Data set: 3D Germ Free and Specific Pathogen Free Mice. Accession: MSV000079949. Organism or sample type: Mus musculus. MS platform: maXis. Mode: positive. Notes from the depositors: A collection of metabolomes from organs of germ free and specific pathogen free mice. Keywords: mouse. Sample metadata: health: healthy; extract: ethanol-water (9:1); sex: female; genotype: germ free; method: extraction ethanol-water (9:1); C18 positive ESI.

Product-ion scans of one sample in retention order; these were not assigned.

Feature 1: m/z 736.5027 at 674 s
736.494[51];734.508[23];733.481[29];569.313[17];564.349[17];
497.300[19];257.109[20];239.092[100];221.083[23];193.088[19]

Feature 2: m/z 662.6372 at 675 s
662.636[100];551.496[16];550.486[18];448.405[8];441.342[8];
438.347[14];420.401[10];340.000[8];284.873[12];125.125[9]

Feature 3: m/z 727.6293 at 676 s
698.596[36];686.585[54];685.587[100];611.557[37];542.495[44];
346.864[37];294.192[39];157.164[39];101.123[34];87.073[69]

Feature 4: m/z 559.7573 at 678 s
559.760[100];557.722[24];475.022[13];399.348[13];387.153[13];
303.281[13];253.750[15];227.050[18];156.146[12];87.089[13]

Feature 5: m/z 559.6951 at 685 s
559.694[100];515.479[24];507.515[23];499.401[20];457.429[19];
354.274[21];255.225[18];231.179[17];206.182[19];184.955[18]

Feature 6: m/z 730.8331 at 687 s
730.829[100];728.815[18];728.794[16];728.272[16];688.727[15];
686.721[15];294.259[19];293.296[26];250.251[22];223.254[15]

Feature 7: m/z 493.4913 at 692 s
493.490[100];491.383[20];382.351[24];381.346[94];319.854[13];
269.193[27];200.913[12];198.904[14];196.932[12];163.030[14]

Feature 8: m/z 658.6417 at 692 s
658.642[100];656.625[75];546.494[22];544.469[17];383.233[12];
317.050[11];270.183[10];225.127[11];217.021[13];197.161[14]

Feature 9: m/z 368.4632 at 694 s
366.100[30];325.366[41];324.360[100];271.193[25];251.147[31];
226.155[27];222.250[31];221.196[26];183.206[28];86.113[27]

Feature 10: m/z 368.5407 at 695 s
355.711[86];327.324[79];271.231[94];229.157[81];199.059[80];
189.179[76];185.121[73];184.950[100];155.059[79];137.178[76]

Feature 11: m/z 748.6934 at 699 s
748.689[100];745.718[18];745.488[19];744.694[20];689.664[16];
688.658[33];668.670[19];666.668[25];252.930[19];107.993[18]

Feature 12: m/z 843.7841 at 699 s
843.785[100];783.750[20];761.776[14];676.122[13];431.062[13];
359.205[14];353.321[19];217.200[13];212.247[14];203.173[20]

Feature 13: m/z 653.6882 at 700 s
546.492[18];487.364[24];282.194[15];264.182[100];236.186[44];
216.965[18];197.116[15];190.166[27];159.005[21];107.090[18]

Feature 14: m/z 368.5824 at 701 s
303.248[100];287.281[64];245.211[57];243.009[60];233.155[57];
210.034[78];194.873[69];184.972[69];162.124[62];140.143[64]

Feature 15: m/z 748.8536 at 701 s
748.852[96];745.873[24];690.815[31];689.815[27];688.802[100];
667.829[37];666.815[31];576.628[35];554.636[42];217.018[42]

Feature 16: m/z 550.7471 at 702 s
550.745[100];493.337[17];379.326[17];358.218[17];324.226[19];
288.019[16];163.038[18];149.137[16];141.030[20];124.152[19]

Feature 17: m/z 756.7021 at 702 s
756.705[100];697.671[22];395.326[22];352.973[15];347.886[17];
258.218[17];227.260[17];216.977[18];206.189[15];159.004[21]

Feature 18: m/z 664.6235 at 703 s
664.622[87];662.611[51];661.606[100];603.580[36];551.465[39];
489.437[30];392.335[29];294.052[30];227.140[38];225.128[33]

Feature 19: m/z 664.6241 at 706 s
664.630[100];661.605[88];604.572[30];532.287[30];529.237[30];
305.049[30];227.002[58];216.972[59];159.004[39];91.007[30]

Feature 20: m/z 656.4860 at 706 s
656.487[100];654.432[35];546.366[46];544.356[48];452.074[27];
345.850[27];305.178[27];269.110[27];225.080[35];158.966[28]

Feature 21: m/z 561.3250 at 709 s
561.326[91];559.516[100];559.378[44];515.426[16];282.281[17];
262.969[17];255.039[17];226.954[22];166.108[15];158.969[22]

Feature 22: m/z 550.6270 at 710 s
550.623[100];481.196[16];378.163[15];255.064[21];242.285[13];
233.924[16];231.063[15];220.883[16];217.085[14];216.924[16]

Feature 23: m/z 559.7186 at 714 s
559.724[100];557.629[42];536.557[41];517.524[37];451.257[36];
430.786[37];381.187[48];355.750[40];205.036[38];135.056[38]

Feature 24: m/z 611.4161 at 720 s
609.569[12];609.452[100];608.450[65];597.475[13];574.484[12];
351.245[12];313.194[13];247.174[13];203.145[13];87.060[17]

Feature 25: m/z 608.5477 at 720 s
608.549[100];607.000[9];606.455[9];606.251[10];605.550[11];
452.887[12];227.247[9];200.169[12];200.054[10];87.071[9]

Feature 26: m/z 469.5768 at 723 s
467.727[87];467.528[59];301.280[60];287.299[90];275.237[68];
273.265[66];239.244[59];177.167[58];139.046[57];101.128[100]

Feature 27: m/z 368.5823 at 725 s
362.079[69];271.277[88];225.242[93];199.078[71];177.205[66];
165.150[100];159.035[60];147.182[79];121.158[69];96.126[81]

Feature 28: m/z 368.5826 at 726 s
327.367[69];305.756[70];255.170[76];221.205[71];213.215[67];
199.097[82];184.975[66];159.085[69];149.198[70];105.126[100]

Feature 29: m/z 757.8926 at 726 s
757.898[100];755.781[14];548.349[14];521.678[14];463.387[14];
408.138[20];276.939[19];218.173[15];217.023[15];185.217[14]

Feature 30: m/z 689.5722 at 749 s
689.571[100];686.574[8];686.519[10];685.507[7];579.446[12];
577.532[8];577.435[33];226.980[8];216.947[10];187.838[7]
